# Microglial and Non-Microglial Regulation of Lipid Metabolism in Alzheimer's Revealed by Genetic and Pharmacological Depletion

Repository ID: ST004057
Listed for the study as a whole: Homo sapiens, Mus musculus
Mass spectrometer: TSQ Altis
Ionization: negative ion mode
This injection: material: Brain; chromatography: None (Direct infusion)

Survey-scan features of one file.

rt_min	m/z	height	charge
0.67	609.9	5.1e4	-
0.67	707.3	4.4e4	-
0.67	681.3	4.3e4	-
0.67	627.1	4.2e4	-
0.67	649.3	4.1e4	-
0.67	626.0	4.0e4	-
0.67	614.1	4.0e4	-
0.67	633.9	4.0e4	-
0.67	632.4	3.9e4	-
0.67	648.2	3.5e4	-
0.67	638.6	3.3e4	-
0.67	992.7	3.3e4	-
0.68	659.7	4.5e4	-
0.68	642.7	4.4e4	-
0.69	703.4	5.6e4	-
0.69	639.1	5.3e4	-
0.69	958.9	4.2e4	-
0.69	914.4	4.2e4	-
0.69	692.3	4.0e4	-
0.69	921.8	3.7e4	-
0.71	629.0	5.7e4	-
0.71	657.1	4.7e4	-
0.71	653.4	4.6e4	-
0.71	621.1	4.6e4	-
0.71	662.8	4.5e4	-
0.71	998.3	4.0e4	-
0.71	643.5	3.8e4	-
0.71	671.8	3.7e4	-
0.71	690.3	3.6e4	-
0.71	988.8	2.9e4	-
0.71	982.9	2.8e4	-
0.71	664.3	2.3e4	-
0.72	760.0	7.0e4	-
0.72	683.3	6.7e4	-
0.72	733.5	5.7e4	-
0.72	692.8	5.2e4	-
0.72	647.4	3.9e4	-
0.72	946.8	3.1e4	-
0.72	914.8	2.4e4	-
0.73	698.5	6.9e4	-
0.73	656.3	6.0e4	-
0.73	713.9	6.0e4	-
0.73	873.9	4.9e4	-
0.73	908.0	4.7e4	-
0.73	879.9	4.4e4	-
0.73	965.5	3.4e4	-
0.73	640.2	2.9e4	-
0.75	814.8	7.7e4	-
0.75	711.1	6.5e4	-
0.75	606.8	5.5e4	1
0.75	976.3	4.7e4	-
0.75	664.7	3.2e4	-
0.76	787.2	8.0e4	-
0.76	659.1	7.0e4	-
0.76	882.8	6.7e4	-
0.76	918.8	5.5e4	-
0.76	610.3	5.4e4	-
0.76	640.8	4.6e4	-
0.76	629.7	4.5e4	-
0.76	984.0	3.3e4	1
0.76	605.7	3.0e4	-
0.78	707.8	9.3e4	-
0.78	737.0	6.9e4	-
0.78	657.4	5.9e4	-
0.78	613.0	5.1e4	-
0.78	870.2	4.8e4	-
0.78	615.5	3.5e4	-
0.78	950.7	3.4e4	-
0.79	674.5	6.1e4	-
0.79	645.5	4.7e4	-
0.79	829.0	4.0e4	-
0.79	801.9	3.7e4	-
0.79	669.5	2.6e4	-
0.80	646.5	5.0e4	-
0.82	877.0	8.2e4	-
0.82	813.8	5.6e4	-
0.82	937.9	4.6e4	-
0.82	632.7	4.3e4	-
0.82	931.2	4.2e4	-
0.82	624.1	3.7e4	-
0.83	647.2	4.6e4	-
0.83	960.1	3.3e4	-
0.84	675.0	7.3e4	-
0.84	695.3	4.5e4	-
0.84	900.8	4.2e4	-
0.86	878.0	7.3e4	-
0.86	714.9	5.1e4	-
0.86	874.9	4.2e4	-
0.86	997.2	2.4e4	-
0.87	619.3	6.5e4	-
0.87	970.4	4.0e4	-
0.87	641.6	3.9e4	-
0.87	950.0	3.8e4	-
0.88	629.3	4.7e4	-
0.88	652.3	4.5e4	-
0.88	639.9	4.1e4	-
0.88	967.8	4.0e4	-
0.88	986.2	3.4e4	-
0.90	975.4	5.2e4	-
0.90	914.2	5.2e4	-
0.90	609.4	3.5e4	-
0.91	670.9	5.6e4	-
0.91	925.4	4.8e4	-
0.91	944.9	4.7e4	-
0.91	987.6	4.3e4	-
0.91	623.9	4.0e4	-
0.91	667.7	2.6e4	-
0.92	704.6	4.7e4	-
0.92	633.5	3.9e4	-
0.94	621.6	3.4e4	-
0.94	696.0	3.4e4	-
